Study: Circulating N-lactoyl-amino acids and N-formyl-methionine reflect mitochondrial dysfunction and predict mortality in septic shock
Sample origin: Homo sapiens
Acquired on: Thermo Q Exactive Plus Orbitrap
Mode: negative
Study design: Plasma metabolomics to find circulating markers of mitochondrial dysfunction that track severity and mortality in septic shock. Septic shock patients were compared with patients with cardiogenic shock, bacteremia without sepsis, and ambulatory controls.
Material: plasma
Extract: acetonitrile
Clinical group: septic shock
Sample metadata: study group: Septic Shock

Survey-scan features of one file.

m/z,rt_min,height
92.026,2.14,7.0e4
352.936,2.15,9.8e5
305.187,2.15,8.9e5
180.842,2.15,6.6e5
115.003,2.15,5.9e5
351.145,2.15,5.9e5
151.040,2.15,5.4e5
117.019,2.15,3.7e5
99.009,2.15,3.6e5
107.050,2.15,3.2e5
72.993,2.15,3.1e5
435.054,2.15,3.0e5
343.086,2.15,2.2e5
85.030,2.15,2.2e5
457.067,2.15,1.7e5
295.808,2.15,1.6e5
135.045,2.15,1.2e5
355.141,2.15,9.0e4
97.520,2.15,6.4e4
353.190,2.17,1.0e6
435.163,2.17,7.8e5
454.172,2.17,7.2e5
89.025,2.17,6.0e5
415.144,2.17,3.0e5
163.113,2.17,1.5e5
223.134,2.17,1.4e5
105.038,2.17,8.9e4
97.733,2.17,5.9e4
449.082,2.19,7.1e5
73.030,2.19,6.6e5
353.197,2.19,5.1e5
100.004,2.19,2.7e5
455.070,2.19,1.3e5
121.033,2.19,1.1e5
108.773,2.19,8.2e4
74.025,2.19,6.6e4
151.051,2.21,8.9e5
122.033,2.21,6.1e5
71.014,2.21,4.1e5
355.050,2.21,1.7e5
606.239,2.21,1.7e5
103.004,2.21,1.5e5
345.032,2.21,1.5e5
218.046,2.21,1.3e5
167.083,2.21,1.3e5
840.577,2.21,8.7e4
131.071,2.23,9.0e5
707.266,2.23,5.6e5
211.073,2.23,5.3e5
707.279,2.23,4.9e5
426.056,2.23,4.1e5
730.314,2.23,3.2e5
111.020,2.23,3.1e5
357.102,2.23,2.7e5
707.248,2.23,2.3e5
451.138,2.23,1.8e5
707.952,2.23,1.6e5
461.219,2.23,1.5e5
335.151,2.23,1.3e5
77.468,2.23,1.2e5
848.493,2.25,3.0e5
578.346,2.25,3.0e5
581.365,2.25,9.4e4
311.045,2.25,8.0e4
78.594,2.27,6.8e5
453.086,2.27,6.3e5
354.142,2.27,5.8e5
175.025,2.27,5.1e5
255.125,2.27,2.7e5
306.190,2.27,1.7e5
452.084,2.27,1.3e5
135.971,2.27,8.6e4
88.292,2.29,1.0e6
715.315,2.29,9.5e5
107.050,2.29,8.0e5
729.311,2.29,7.9e5
73.030,2.29,6.3e5
78.818,2.29,3.0e5
714.319,2.29,2.0e5
140.986,2.29,1.9e5
88.543,2.29,1.6e5
357.172,2.29,1.5e5
818.590,2.29,1.1e5
113.036,2.29,1.0e5
874.510,2.29,1.0e5
121.259,2.29,9.5e4
89.025,2.31,5.1e5
353.113,2.31,2.4e5
353.948,2.31,1.8e5
731.315,2.31,1.5e5
111.009,2.31,1.4e5
579.350,2.31,1.0e5
80.371,2.31,8.4e4
99.009,2.33,3.1e5
353.236,2.33,2.8e5
353.067,2.33,2.0e5
71.012,2.33,1.6e5
175.113,2.33,1.3e5
144.045,2.33,1.3e5
191.108,2.33,9.5e4
106.042,2.33,7.7e4
146.987,2.35,1.4e5
95.014,2.35,1.4e5
80.372,2.37,2.6e5
177.123,2.37,2.3e5
699.200,2.37,2.1e5
721.308,2.37,2.0e5
524.278,2.37,1.8e5
705.314,2.37,1.6e5
746.309,2.37,1.5e5
329.071,2.37,1.3e5
558.234,2.37,1.2e5
80.483,2.37,1.1e5
501.282,2.37,7.0e4
223.061,2.39,4.7e5
438.178,2.39,4.2e5
467.156,2.39,3.8e5
537.332,2.39,2.4e5
239.079,2.39,2.3e5
687.059,2.39,1.7e5
548.214,2.41,1.3e5
106.044,2.41,9.3e4
864.488,2.41,9.2e4
149.047,2.41,8.4e4
552.330,2.41,5.0e4
182.054,2.41,4.7e4
745.307,2.43,2.4e5
713.189,2.43,2.0e5
500.279,2.43,1.9e5
480.310,2.43,1.7e5
437.143,2.43,1.7e5
249.063,2.43,1.1e5
379.003,2.43,5.9e4
249.115,2.43,4.7e4
135.056,2.43,4.1e4
73.030,2.45,6.1e5
406.022,2.45,1.2e5
181.054,2.45,8.3e4
127.001,2.45,7.1e4
556.326,2.45,6.7e4
168.041,2.45,5.8e4
112.052,2.45,5.0e4
411.120,2.45,4.3e4
126.031,2.45,4.3e4
238.085,2.45,3.8e4
478.294,2.47,1.3e5
239.060,2.47,5.0e4
389.137,2.49,9.1e5
134.895,2.49,2.9e5
432.152,2.49,2.4e5
136.892,2.49,1.0e5
96.970,2.51,1.6e5
375.143,2.51,7.2e4
465.188,2.51,4.1e4
181.051,2.53,5.0e5
476.278,2.53,2.2e5
150.056,2.53,1.3e5
256.059,2.53,1.1e5
590.261,2.53,7.1e4
196.038,2.53,5.6e4
173.046,2.53,5.4e4
211.061,2.53,4.6e4
113.024,2.55,7.5e5
175.098,2.55,6.8e5
139.007,2.55,6.8e5
129.056,2.55,6.5e5
145.051,2.55,4.1e5
469.227,2.55,3.8e5
169.123,2.55,2.7e5
512.269,2.55,2.6e5
78.919,2.55,2.2e5
452.278,2.55,1.7e5
287.612,2.55,1.5e5
244.976,2.55,1.4e5
227.067,2.55,1.3e5
162.056,2.55,1.3e5
145.087,2.55,1.3e5
195.066,2.55,1.2e5
427.180,2.55,1.2e5
124.052,2.55,1.1e5
136.017,2.55,1.1e5
166.039,2.55,1.1e5
213.070,2.55,1.0e5
247.544,2.55,9.8e4
173.118,2.55,9.7e4
176.984,2.55,9.4e4
312.128,2.55,9.4e4
284.268,2.55,9.0e4
581.238,2.55,8.9e4
401.128,2.55,8.8e4
179.035,2.55,8.4e4
191.002,2.55,8.4e4
95.980,2.55,7.5e4
109.029,2.55,6.4e4
431.138,2.55,6.4e4
379.059,2.55,6.1e4
135.030,2.55,4.6e4
115.040,2.57,1.0e6
165.056,2.57,9.5e5
83.025,2.57,8.7e5
